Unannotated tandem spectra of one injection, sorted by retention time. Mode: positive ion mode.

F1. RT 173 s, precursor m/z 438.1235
mz  int
105.0338  3
114.0915  27
123.0441  3
185.0418  6
203.0531  3
209.1649  3
228.1585  3
245.9854  4
275.1617  26
276.1639  6
313.0497  3
328.0718  4
331.0619  4
340.0254  5
340.0625  10
341.0468  30
342.0486  3
356.0699  5
357.0749  4
359.0572  61
360.0607  5
373.0364  3
374.0831  17
375.0858  3
377.0666  24
382.0736  51
383.0758  10
388.0601  13
392.0912  54
393.0935  10
397.0967  56
398.0982  5
400.0841  4
406.0703  11
415.1077  100
416.1101  11

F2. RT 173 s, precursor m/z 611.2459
mz  int
114.0913  10
159.0421  2
189.0520  100
190.0565  5
203.0677  47
204.0747  9
217.0833  39
233.0792  5
369.1279  2
383.1453  11
399.1415  18
413.1554  24
414.1644  45
415.1690  9
611.2457  15

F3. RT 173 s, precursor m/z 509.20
mz  int
81.0338  3
97.0285  3
109.0286  4
114.0913  10
135.0440  4
151.0389  6
153.0540  3
163.0751  77
164.0784  5
169.0493  4
181.0857  8
184.0727  4
185.0800  7
189.0541  4
207.0650  38
208.0685  2
219.0649  100
220.0686  9
307.1189  3

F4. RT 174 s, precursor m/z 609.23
mz  int
64.0796  49
76.0776  4
104.9368  4
114.0916  36
159.0419  7
175.0367  6
178.1498  4
209.1652  5
234.0859  10
382.1374  24
383.1429  9
394.1362  23
397.1259  38
411.1402  6
412.1483  100
413.1509  19
478.3388  4
609.2290  21

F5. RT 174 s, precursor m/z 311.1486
mz  int
57.0704  2
69.0339  9
79.0546  9
81.0340  24
81.0703  2
85.0285  11
93.0701  28
99.0443  2
106.0717  2
109.0287  14
114.0915  5
121.1013  29
122.1036  2
123.0439  3
127.0389  2
149.0959  100
150.0996  5
167.1064  24
280.9727  2
293.1378  3

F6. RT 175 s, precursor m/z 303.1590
mz  int
59.0497  4
81.0704  8
95.0860  9
97.0651  12
99.0806  10
105.0700  5
107.0857  5
109.1013  31
114.0915  4
119.0856  5
123.0444  6
133.1008  7
137.0593  5
137.0960  16
147.0441  4
151.0388  84
151.0749  11
151.1116  27
152.0424  4
159.0804  25
175.0749  5
177.0549  4
177.0907  26
179.1065  19
187.0752  5
191.0699  20
201.0905  12
215.1065  5
217.0854  15
239.1428  5
243.1381  7
245.1162  5
257.1531  5
267.1388  6
285.1489  9
303.1587  100

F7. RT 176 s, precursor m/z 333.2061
mz  int
64.0516  9
67.0546  4
81.0702  4
93.0701  8
95.0857  14
107.0856  26
119.0858  6
121.1011  3
133.1010  5
135.0802  23
135.1165  4
145.1011  4
147.0800  6
149.0956  4
159.0801  9
159.1166  4
161.0958  11
171.1163  3
173.0958  17
187.1112  13
197.1321  11
199.1115  4
201.1269  5
205.1217  4
213.1273  8
215.1069  6
215.1426  100
216.1461  8
219.1012  3
227.1423  4
233.1167  54
234.1197  5
269.1891  10
297.1852  5
315.1946  20
333.2048  8

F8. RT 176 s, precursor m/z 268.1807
mz  int
74.0969  100
75.1002  2
175.1228  12
195.0914  46
196.0950  4
268.1802  15

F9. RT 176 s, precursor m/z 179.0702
mz  int
61.0113  5
79.0215  2
81.0702  3
91.0544  6
93.0701  3
96.9378  2
102.9485  2
105.0701  11
108.0570  8
109.0650  2
119.0492  8
121.0648  25
123.0804  100
124.0838  5
133.0647  82
133.1008  8
134.0678  5
134.9559  17
137.9636  2
147.0436  2
150.9507  13
151.0751  85
152.0784  6
152.9666  7
155.9744  9
157.0106  8
161.0594  34
161.1324  3
162.0629  2
168.9613  2
174.9844  12
179.0710  20

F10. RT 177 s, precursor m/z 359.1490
mz  int
121.0284  39
125.0598  16
153.0541  17
181.0497  28
221.0956  15
225.0905  17
237.0913  11
238.0974  14
240.0771  36
249.0911  13
253.0858  100
253.1220  42
254.0920  20
255.1008  17
266.0930  16
267.1006  11
269.0808  11
270.0874  10
281.0811  15
281.1171  24
283.0963  27
284.1030  25
285.1111  16
295.0962  10
298.1197  15
299.1269  37
300.0993  29
309.1118  20
313.1067  87
313.1434  58
314.1102  11
326.1138  11
327.1217  46
328.1276  14
331.1532  19
341.1384  14

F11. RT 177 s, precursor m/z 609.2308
mz  int
114.0916  9
209.1647  4
363.1206  6
364.1278  3
367.1141  4
379.1147  10
381.1313  6
382.1385  21
383.1449  9
394.1383  27
395.1435  6
397.1260  28
398.1303  3
411.1425  6
412.1489  100
413.1532  15
425.1568  4
609.2299  15

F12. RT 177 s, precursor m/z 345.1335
mz  int
98.0967  8
111.0442  22
114.0915  24
139.0387  20
161.0594  4
167.0340  10
188.0836  4
198.0678  12
207.0799  8
211.0754  5
211.1115  3
238.0987  16
239.0704  23
239.1064  21
241.0860  4
243.0655  11
249.0931  3
253.0853  4
253.1220  5
256.0725  15
267.0678  7
267.1011  38
268.0723  17
268.1030  6
269.0810  28
271.0981  14
271.1324  12
284.1040  21
286.0831  8
295.0958  8
296.1034  22
299.0913  100
299.1263  12
300.0953  14
313.1061  9
327.1212  13

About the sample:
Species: Euphorbiaceae
Acquired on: Q-Exactive Plus
Preparation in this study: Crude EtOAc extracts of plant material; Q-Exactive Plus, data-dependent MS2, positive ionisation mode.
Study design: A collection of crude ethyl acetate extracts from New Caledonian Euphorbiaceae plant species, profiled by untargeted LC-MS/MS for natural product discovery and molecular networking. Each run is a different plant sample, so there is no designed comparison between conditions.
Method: Q-Exactive Plus, ddMS2, positive mode
Setting: New Caledonia
Extract: ethyl acetate
Material: plant crude extract
Study: New Caledonian Euphorbiaceae part1
